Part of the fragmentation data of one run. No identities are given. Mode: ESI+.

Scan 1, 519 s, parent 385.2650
385.260 251, 354.982 216, 345.149 999, 344.147 599, 322.116 233, 303.243 242
294.188 208, 287.126 233, 270.182 208, 261.151 250, 256.211 291, 255.156 258
241.063 391, 216.100 300, 199.117 308, 199.054 258, 179.036 242, 159.081 308
145.098 375, 127.004 216, 121.026 208, 83.086 233

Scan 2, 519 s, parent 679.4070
663.381 389, 663.272 337, 652.409 363, 640.296 441, 590.405 363, 589.404 402
570.241 337, 535.093 350, 530.164 363, 518.785 311, 508.244 376, 499.198 467
489.415 376, 408.881 363, 397.334 311, 383.207 493, 360.245 428, 359.104 999
340.244 311, 315.217 311, 301.089 324, 221.955 402

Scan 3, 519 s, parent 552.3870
547.209 123, 435.054 123, 414.260 164, 374.136 144, 330.155 146, 327.200 227
315.217 193, 283.175 360, 239.148 328, 219.174 214, 199.194 223, 195.126 284
191.180 999, 190.182 164, 177.120 255, 135.120 873, 135.111 128, 134.085 141
133.088 752, 119.087 126, 107.092 152, 89.064 290

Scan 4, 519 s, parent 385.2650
378.347 378, 345.201 816, 345.111 439, 344.128 768, 321.241 305, 305.216 999
303.261 402, 253.120 329, 228.196 305, 208.170 463, 207.101 536, 201.058 365
189.091 305, 187.070 329, 185.051 305, 183.073 439, 180.030 365, 178.055 451
161.064 329, 124.047 597, 91.052 305, 80.023 353

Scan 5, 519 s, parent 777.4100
767.402 437, 759.436 406, 740.973 999, 682.297 827, 634.787 624, 628.279 406
618.284 422, 603.307 531, 579.336 406, 529.336 390, 512.273 796, 457.212 375
426.355 469, 344.138 375, 343.126 949, 275.135 375, 243.288 390, 243.179 999
242.290 812, 235.096 546, 217.195 453, 104.111 453

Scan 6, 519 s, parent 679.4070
663.339 633, 643.390 422, 638.365 394, 618.353 366, 610.348 999, 600.411 352
574.185 408, 570.211 380, 548.110 422, 450.149 507, 369.184 422, 366.212 366
361.239 718, 359.120 591, 349.162 352, 329.173 352, 323.122 366, 318.198 352
313.117 718, 250.183 521, 168.144 507, 100.040 521

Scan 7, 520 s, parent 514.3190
497.298 662, 496.341 486, 471.283 530, 470.258 589, 433.163 574, 430.193 501
421.152 604, 413.315 471, 375.081 486, 373.254 795, 342.137 471, 260.122 633
259.124 999, 255.214 486, 254.053 706, 248.204 545, 233.079 559, 220.149 442
144.076 530, 111.052 456, 109.102 486, 89.058 515

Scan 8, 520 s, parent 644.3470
635.750 510, 627.201 553, 625.795 595, 615.231 574, 585.442 531, 584.307 531
584.283 723, 571.347 510, 500.436 638, 491.168 531, 487.272 489, 469.208 680
463.282 510, 461.263 595, 384.124 595, 381.078 574, 339.191 680, 323.130 574
323.113 999, 289.177 574, 224.162 595, 59.047 595

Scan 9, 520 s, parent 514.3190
437.353 325, 429.185 397, 423.201 457, 413.228 385, 361.269 566, 359.302 397
357.215 445, 338.243 289, 305.151 301, 304.170 734, 300.117 289, 281.045 506
262.144 999, 260.123 794, 259.139 325, 259.121 518, 199.122 385, 199.075 325
149.133 349, 137.129 289, 120.053 493, 83.094 337

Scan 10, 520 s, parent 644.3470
631.395 358, 613.255 532, 591.711 674, 582.260 315, 552.024 858, 541.265 315
538.087 304, 532.476 271, 504.781 597, 489.704 304, 390.087 261, 383.142 261
351.217 261, 327.117 652, 323.122 999, 322.189 348, 318.143 315, 316.066 282
304.070 282, 192.186 456, 137.108 337, 129.066 597

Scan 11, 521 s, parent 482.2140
441.198 901, 424.205 430, 416.696 666, 411.216 416, 395.331 471, 387.309 527
369.214 513, 358.095 583, 331.303 458, 330.275 486, 281.153 999, 245.159 437
237.138 388, 233.030 527, 203.069 430, 197.105 860, 187.147 610, 181.062 458
180.186 680, 133.087 500, 121.067 624, 105.070 555

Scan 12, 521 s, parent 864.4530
864.443 258, 823.869 32, 804.364 38, 567.314 52, 567.302 119, 567.282 60
566.294 999, 545.283 33, 544.332 251, 544.297 81, 369.196 31

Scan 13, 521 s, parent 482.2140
482.218 826, 465.217 538, 464.354 749, 399.095 807, 393.335 634, 358.142 557
353.163 576, 349.230 730, 343.136 845, 331.183 634, 326.185 999, 302.035 884
274.142 557, 256.020 538, 225.029 557, 197.177 538, 181.056 845, 155.053 615
109.105 634, 105.068 500, 97.063 749, 87.051 691

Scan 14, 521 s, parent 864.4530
847.454 55, 830.476 65, 820.410 60, 820.133 172, 818.990 47, 807.331 40
806.140 47, 732.678 42, 701.224 59, 660.201 52, 601.686 50, 587.300 50
567.309 334, 567.288 254, 566.294 999, 545.344 69, 545.301 60, 544.313 390
490.942 144, 489.373 60, 440.750 45, 414.222 44

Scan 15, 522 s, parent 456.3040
456.310 435, 439.365 352, 438.333 372, 411.876 511, 365.198 425, 356.193 292
333.175 266, 306.196 292, 305.181 846, 305.165 518, 301.143 286, 277.190 999
277.175 460, 273.150 983, 261.083 332, 245.158 888, 227.140 545, 219.184 339
218.118 339, 206.113 252, 163.126 272, 149.033 365

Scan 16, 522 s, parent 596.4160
561.264 123, 513.297 162, 489.313 112, 469.191 95, 441.324 89, 400.221 128
391.190 120, 371.229 262, 327.212 179, 325.265 276, 283.175 287, 267.181 100
239.143 184, 195.136 103, 195.124 153, 191.184 243, 177.111 126, 151.145 100
135.120 999, 133.088 783, 89.064 319, 83.086 109

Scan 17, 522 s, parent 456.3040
413.182 137, 409.331 130, 401.191 127, 337.215 127, 337.193 130, 333.184 130
315.162 190, 308.252 143, 305.183 265, 305.172 999, 300.197 130, 287.168 306
286.183 220, 273.149 500, 245.161 579, 240.158 123, 227.149 133, 215.071 200
175.150 173, 123.082 120, 100.112 195, 78.048 217

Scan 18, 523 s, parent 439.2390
436.396 208, 421.333 159, 421.291 159, 399.161 188, 378.105 139, 374.223 273
368.214 245, 357.149 196, 350.241 302, 349.234 999, 340.288 261, 339.238 163
298.107 192, 295.068 139, 252.122 424, 245.196 224, 229.196 143, 223.146 167
201.170 143, 181.106 192, 161.071 232, 131.085 167

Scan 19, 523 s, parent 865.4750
865.475 999, 849.140 18, 848.485 17, 847.318 16, 825.253 27, 794.434 21
782.330 25, 728.196 25, 687.141 16, 584.807 16, 580.291 22, 558.883 20
552.209 27, 549.724 22, 547.170 28, 545.282 18, 526.379 15, 483.264 15
465.288 18, 436.095 19, 422.142 22, 365.097 15

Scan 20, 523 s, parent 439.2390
422.316 187, 411.343 152, 399.208 222, 399.018 143, 349.230 999, 344.255 239
319.206 143, 313.042 126, 294.101 161, 278.185 139, 277.209 174, 277.154 226
268.192 209, 255.135 126, 235.074 200, 223.173 152, 204.147 135, 189.167 178
183.095 143, 174.090 287, 145.091 374, 131.086 126

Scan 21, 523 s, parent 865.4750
865.474 999, 827.089 86, 792.454 57, 786.462 32, 760.672 31, 750.775 105
743.405 37, 740.340 81, 717.748 60, 688.188 43, 541.396 33, 523.638 56
500.328 40, 465.314 39, 453.126 32, 443.161 43, 416.089 36, 399.170 36
396.670 47, 271.156 32, 266.117 78, 147.106 31

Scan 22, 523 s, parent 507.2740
507.275 414, 489.299 169, 453.253 205, 367.191 205, 366.211 999, 366.195 586
338.204 146, 334.184 153, 334.172 189, 307.196 224, 306.180 247, 305.181 223
288.163 150, 257.076 176, 255.183 140, 255.162 224, 245.158 273, 221.147 192
147.083 179, 121.066 140, 105.071 340, 105.067 201

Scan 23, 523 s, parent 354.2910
352.419 302, 294.321 293, 255.170 302, 254.872 449, 239.170 321, 225.221 385
205.100 302, 189.092 587, 188.112 330, 179.105 302, 172.139 459, 169.157 284
161.097 999, 156.176 523, 154.015 568, 151.039 348, 147.113 367, 138.072 330
125.095 385, 117.070 403, 113.115 284, 112.114 440

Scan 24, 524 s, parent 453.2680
453.268 438, 436.301 407, 426.311 369, 423.303 656, 422.220 315, 413.205 999
412.217 262, 407.302 578, 407.287 269, 394.306 592, 393.250 338, 379.183 323
328.842 369, 279.205 261, 263.173 277, 256.212 323, 205.162 431, 175.145 384
159.123 439, 121.103 338, 111.120 269, 109.109 377

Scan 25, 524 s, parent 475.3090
475.302 886, 458.273 433, 457.386 510, 422.326 414, 394.111 999, 374.153 395
352.140 377, 351.181 520, 349.226 500, 330.160 481, 326.860 443, 322.046 318
315.188 443, 313.216 433, 277.144 693, 263.231 327, 209.099 481, 185.145 375
139.082 770, 127.108 549, 121.067 491, 105.075 337

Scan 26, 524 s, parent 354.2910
309.207 671, 297.193 484, 296.126 671, 273.176 406, 254.889 578, 254.873 562
239.153 468, 225.104 406, 212.248 453, 202.076 421, 189.088 656, 183.121 953
172.143 984, 171.085 999, 165.885 734, 161.095 804, 154.051 515, 151.079 421
151.071 442, 142.943 421, 137.056 515, 104.110 828

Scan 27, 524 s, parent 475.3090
461.150 269, 439.179 317, 431.283 336, 401.235 298, 365.171 298, 361.159 317
333.255 346, 326.159 260, 301.115 260, 295.225 298, 279.179 365, 275.204 260
272.050 308, 266.264 394, 253.110 288, 207.061 346, 203.076 336, 198.135 269
191.182 279, 173.137 250, 159.087 999, 69.034 260

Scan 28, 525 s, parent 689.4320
682.887 399, 676.523 371, 658.845 941, 639.161 357, 633.355 428, 619.873 756
613.281 385, 603.727 542, 588.198 385, 541.282 371, 538.222 357, 529.255 414
477.106 528, 413.091 699, 383.223 528, 343.141 813, 340.374 999, 335.891 385
303.129 371, 229.040 357, 172.840 314, 121.072 585

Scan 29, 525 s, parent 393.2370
377.347 642, 376.192 500, 357.245 685, 353.145 999, 353.130 990, 349.200 557
333.193 599, 333.083 514, 255.152 599, 229.091 528, 217.198 485, 203.106 485
200.047 485, 195.134 471, 184.956 542, 183.086 528, 135.080 711, 130.094 813
123.116 471, 109.105 557, 92.057 485, 91.057 956

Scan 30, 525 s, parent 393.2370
375.279 232, 375.261 367, 353.145 999, 353.129 593, 318.242 180, 304.159 161
279.160 180, 278.172 206, 275.217 290, 240.016 174, 238.164 200, 230.166 200
227.189 187, 222.157 180, 159.129 213, 158.044 226, 135.080 535, 128.063 354
123.075 161, 123.045 213, 107.051 161, 103.057 180

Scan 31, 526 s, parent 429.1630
387.149 367, 369.312 398, 347.120 602, 321.236 438, 319.089 755, 314.278 745
310.999 632, 305.183 999, 299.172 347, 277.153 632, 273.150 972, 245.158 408
245.146 377, 233.155 484, 193.094 418, 191.151 418, 190.178 357, 179.099 326
175.088 337, 151.148 377, 124.082 367, 123.089 632

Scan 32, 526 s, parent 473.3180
473.317 999, 456.379 260, 453.292 260, 427.252 396, 356.389 195, 351.133 304
351.122 275, 350.137 253, 329.217 266, 326.934 234, 290.091 318, 273.133 214
207.140 364, 197.135 247, 179.153 240, 175.113 234, 167.073 201, 166.074 227
149.021 331, 144.095 208, 143.107 234, 105.069 286

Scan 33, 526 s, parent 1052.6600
1052.656 999, 1036.611 181, 1035.610 581, 1002.743 121, 994.839 135, 991.596 149
988.398 158, 972.250 130, 928.829 121, 883.736 121, 857.402 149, 852.653 121
747.263 163, 730.850 116, 725.331 200, 722.197 125, 654.302 116, 552.815 139
542.259 200, 387.271 144, 281.045 125, 223.148 158

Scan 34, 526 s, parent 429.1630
389.217 889, 387.291 862, 347.123 657, 338.212 547, 326.150 452, 305.900 834
305.167 547, 278.066 493, 275.118 999, 273.152 616, 255.139 930, 253.191 575
245.153 714, 237.203 479, 231.144 643, 213.127 616, 178.935 917, 178.095 737
169.084 520, 165.068 807, 133.099 547, 133.075 411

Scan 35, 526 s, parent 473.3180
456.330 605, 433.151 507, 415.059 394, 393.125 633, 389.224 394, 373.233 619
361.075 464, 351.131 563, 351.075 394, 347.191 535, 343.301 422, 337.175 507
318.679 802, 290.294 422, 289.180 999, 278.053 464, 269.198 718, 259.074 380
242.132 464, 135.128 492, 135.085 873, 117.070 366

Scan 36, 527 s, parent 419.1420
402.268 435, 401.306 451, 384.271 999, 374.212 435, 360.257 645, 347.215 483
337.116 645, 335.194 419, 334.177 831, 321.042 500, 320.194 403, 319.218 419
319.202 403, 222.154 629, 197.074 564, 196.142 467, 149.023 887, 144.994 451
121.108 773, 105.032 435, 100.114 532, 98.985 580

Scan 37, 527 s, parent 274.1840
259.146 388, 257.265 322, 245.203 363, 242.118 322, 238.224 223, 233.098 273
230.194 297, 219.121 289, 218.123 463, 193.139 314, 193.051 264, 133.104 373
133.098 412, 119.090 480, 119.084 230, 115.053 206, 107.089 355, 105.071 999
100.082 388, 95.084 297, 93.070 223, 81.065 215

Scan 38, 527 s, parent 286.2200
286.221 664, 243.194 119, 224.122 105, 214.153 114, 197.050 102, 185.130 96
180.080 114, 162.100 317, 162.093 999, 161.121 93, 160.111 108, 160.080 632
158.103 99, 147.070 288, 144.087 143, 143.082 221, 131.088 122, 125.129 242
109.108 99, 83.085 160, 81.072 99, 69.072 229

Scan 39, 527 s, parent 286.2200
286.224 533, 258.227 167, 257.221 286, 242.206 215, 228.173 225, 214.172 189
186.135 160, 173.133 174, 162.134 129, 162.097 446, 162.089 999, 160.076 167
149.131 129, 147.085 136, 145.100 160, 144.082 180, 142.075 174, 137.029 228
135.119 174, 127.057 228, 119.085 354, 69.072 228

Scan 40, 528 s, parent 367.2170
334.175 139, 327.196 999, 327.174 122, 293.194 121, 286.230 112, 285.230 80
277.101 109, 237.091 130, 190.165 71, 190.139 77, 176.073 109, 160.122 80
139.071 80, 137.057 77, 137.001 98, 121.067 80, 119.081 74, 111.058 74
104.106 133, 97.972 115, 95.087 89, 91.052 83

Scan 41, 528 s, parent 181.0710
179.090 41, 167.081 52, 166.078 528, 165.071 999, 153.081 30, 153.070 114
152.068 100, 141.072 117, 98.964 107

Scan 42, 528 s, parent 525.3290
472.332 291, 466.352 316, 437.048 303, 435.266 354, 426.163 430, 418.012 430
403.096 316, 361.656 354, 357.233 316, 352.130 291, 350.232 683, 317.173 417
315.177 303, 301.077 316, 287.085 569, 287.006 557, 248.146 379, 189.169 405
161.059 278, 103.042 455, 100.116 392, 72.089 999

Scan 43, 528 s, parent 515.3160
497.342 822, 494.191 500, 470.236 532, 470.197 467, 469.125 483, 457.328 580
435.096 596, 432.348 822, 410.058 500, 385.237 451, 384.271 451, 351.152 596
347.208 451, 305.218 661, 296.241 483, 291.194 644, 249.158 500, 171.109 596
151.127 838, 136.090 999, 120.092 564, 117.097 628

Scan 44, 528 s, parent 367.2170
327.199 999, 327.186 655, 326.215 333, 325.195 229, 324.220 153, 297.673 180
286.251 246, 249.145 169, 240.264 158, 238.256 219, 236.034 219, 226.251 186
213.068 164, 210.039 279, 209.122 191, 189.179 164, 184.024 300, 180.108 219
176.131 175, 170.000 208, 109.099 240, 71.084 208

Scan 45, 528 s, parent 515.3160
515.317 999, 499.297 139, 497.224 139, 486.190 204, 474.293 150, 471.273 156
455.230 134, 455.206 177, 437.294 134, 431.293 199, 428.363 295, 415.218 150
352.238 145, 340.254 139, 320.167 295, 306.129 150, 291.090 134, 285.204 172
284.183 156, 251.150 241, 186.114 284, 181.088 150

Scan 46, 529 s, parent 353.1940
336.203 306, 335.233 550, 321.116 190, 297.134 177, 266.147 224, 253.266 374
241.161 217, 209.095 197, 195.065 347, 193.124 184, 172.134 292, 159.130 374
156.179 489, 142.088 217, 141.070 353, 132.090 197, 127.131 170, 112.114 999
105.079 462, 90.063 217, 90.051 170, 85.106 197

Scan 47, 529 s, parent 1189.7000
1189.698 999, 1185.294 42, 1177.940 69, 1159.434 31, 1149.521 36, 1145.110 52
1144.503 56, 1042.480 47, 1013.092 36, 1007.117 69, 1006.832 39, 918.559 28
899.769 31, 891.363 28, 849.802 36, 841.112 34, 802.158 41, 774.314 34
771.624 30, 682.606 28, 650.344 30, 464.208 28

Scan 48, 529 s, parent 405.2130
405.213 429, 387.269 374, 387.242 999, 359.270 419, 323.161 260, 321.113 463
317.258 528, 317.233 430, 306.107 309, 288.208 357, 280.100 520, 274.216 301
267.214 398, 261.103 349, 247.172 244, 222.143 309, 197.055 268, 192.084 301
175.110 349, 152.046 244, 107.972 503, 98.979 252

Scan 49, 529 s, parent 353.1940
320.076 293, 313.162 449, 295.082 367, 266.192 266, 253.044 403, 248.142 266
239.254 257, 237.153 376, 233.124 302, 226.157 477, 225.117 999, 218.190 385
209.119 275, 207.140 962, 201.057 275, 183.114 302, 163.133 403, 135.104 266
129.079 275, 125.999 266, 112.112 935, 103.078 302

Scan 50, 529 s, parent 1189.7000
1153.778 343, 1150.155 390, 1148.402 375, 1144.884 328, 1124.967 375, 1113.380 328
1092.044 827, 1055.566 515, 1037.182 343, 1024.341 312, 1021.494 406, 1009.397 297
1001.258 390, 845.260 328, 719.381 452, 714.408 406, 700.689 312, 691.306 999
677.812 671, 590.323 375, 395.177 297, 380.206 281

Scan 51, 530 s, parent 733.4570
716.448 553, 711.413 531, 699.762 553, 674.310 617, 643.782 659, 606.952 744
603.276 617, 596.053 723, 591.354 723, 537.579 999, 513.611 510, 503.342 786
475.243 531, 437.170 744, 329.177 892, 279.189 553, 229.049 510, 175.130 595
155.100 531, 146.095 574, 125.096 659, 107.054 574

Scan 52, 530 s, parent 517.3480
499.251 434, 488.469 478, 477.270 840, 471.362 811, 471.186 434, 468.224 434
458.356 333, 431.070 597, 417.222 348, 394.784 362, 377.201 406, 350.198 333
347.141 333, 311.307 348, 309.252 377, 292.184 434, 261.201 999, 216.099 348
188.105 362, 181.058 333, 144.079 463, 121.064 348

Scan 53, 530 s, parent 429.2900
411.339 472, 389.270 999, 389.122 289, 382.142 260, 371.242 289, 319.158 197
306.184 197, 305.174 429, 301.178 225, 296.982 401, 273.146 232, 263.163 338
261.138 204, 259.162 253, 259.137 605, 257.092 267, 203.153 289, 201.180 338
189.089 204, 175.083 211, 174.074 253, 97.041 274

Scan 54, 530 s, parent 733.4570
702.285 312, 675.360 337, 675.209 387, 651.920 275, 628.332 337, 600.891 300
598.786 699, 593.801 287, 575.294 312, 569.672 325, 569.084 424, 558.254 287
556.218 325, 510.107 300, 488.265 350, 487.230 412, 422.273 574, 386.934 999
350.241 712, 283.175 325, 217.141 362, 131.058 275

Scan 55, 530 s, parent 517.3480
495.291 244, 482.261 244, 478.759 361, 477.232 637, 476.300 297, 476.271 244
473.180 297, 472.362 361, 470.289 351, 456.142 287, 436.719 319, 391.300 627
382.238 276, 330.119 319, 287.074 404, 231.086 393, 222.048 266, 221.153 329
221.077 244, 217.101 255, 161.137 467, 132.098 999

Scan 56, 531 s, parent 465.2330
447.267 88, 419.213 72, 392.702 75, 386.264 84, 374.304 58, 361.136 61
359.284 72, 355.238 189, 353.178 168, 352.174 999, 351.156 68, 329.249 77
281.195 68, 275.210 65, 243.130 68, 236.120 65, 207.080 68, 205.175 72
195.073 77, 167.036 137, 161.102 135, 135.110 68

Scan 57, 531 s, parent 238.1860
223.135 850, 220.201 266, 210.123 596, 209.121 457, 198.195 317, 195.132 317
195.105 355, 184.124 279, 167.041 381, 154.024 304, 152.068 317, 152.060 412
147.010 520, 135.073 647, 128.069 596, 124.111 304, 122.102 457, 109.105 999
95.086 495, 93.078 419, 92.051 266, 83.088 850

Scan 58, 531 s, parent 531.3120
515.296 527, 513.257 628, 491.253 936, 488.306 415, 486.316 527, 471.306 460
470.301 550, 453.755 337, 444.743 303, 444.216 404, 428.238 370, 428.094 280
420.187 280, 405.271 393, 405.212 415, 349.012 438, 319.157 730, 291.158 280
286.182 426, 188.962 280, 142.120 314, 113.043 999

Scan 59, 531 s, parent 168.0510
166.087 49, 166.064 41, 154.080 69, 153.076 49, 153.066 69, 152.064 69
152.057 117, 139.054 74, 138.075 32, 128.057 175, 127.055 999, 126.059 79
126.049 185, 126.040 35, 122.026 53, 115.054 141, 115.046 32, 101.038 46
84.962 48, 84.955 51, 78.048 35, 77.038 34

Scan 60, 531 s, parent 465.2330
465.236 125, 454.237 67, 425.234 120, 407.156 82, 371.345 168, 361.266 88
360.280 146, 353.174 270, 352.175 999, 348.331 67, 332.996 165, 311.222 80
279.073 64, 252.118 64, 249.155 67, 228.108 82, 185.167 82, 169.081 98
153.101 75, 151.153 96, 149.060 106, 111.062 67

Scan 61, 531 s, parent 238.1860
223.102 343, 222.133 478, 220.123 269, 209.110 367, 208.115 441, 206.114 319
195.115 999, 184.117 392, 182.092 564, 169.037 269, 166.076 478, 164.139 306
157.094 257, 151.149 282, 139.006 429, 128.062 465, 127.003 343, 123.116 686
121.029 600, 119.085 404, 95.088 282, 81.063 294

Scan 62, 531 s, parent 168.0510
166.075 140, 153.063 35, 142.081 40, 141.073 58, 141.061 34, 127.056 999
126.053 87, 126.045 59, 125.042 32, 110.082 37, 77.046 149, 69.008 37
67.933 37, 65.041 47

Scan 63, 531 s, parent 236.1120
222.123 171, 221.121 999, 221.039 44, 220.114 147, 208.117 360, 208.106 110
207.101 105, 205.081 126, 195.113 120, 194.101 174, 165.073 87, 161.057 59
159.022 94, 154.880 69, 147.072 90, 137.056 48, 135.124 46, 128.048 48
121.963 41, 119.082 44, 109.106 44, 55.055 41

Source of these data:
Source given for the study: cover crops
Preparation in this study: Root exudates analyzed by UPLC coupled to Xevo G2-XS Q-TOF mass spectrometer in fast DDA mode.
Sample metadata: material: root exudate
Dataset: CoverCrop RootExudates LCMS/MS DDA
Keywords: cover crops
Accession: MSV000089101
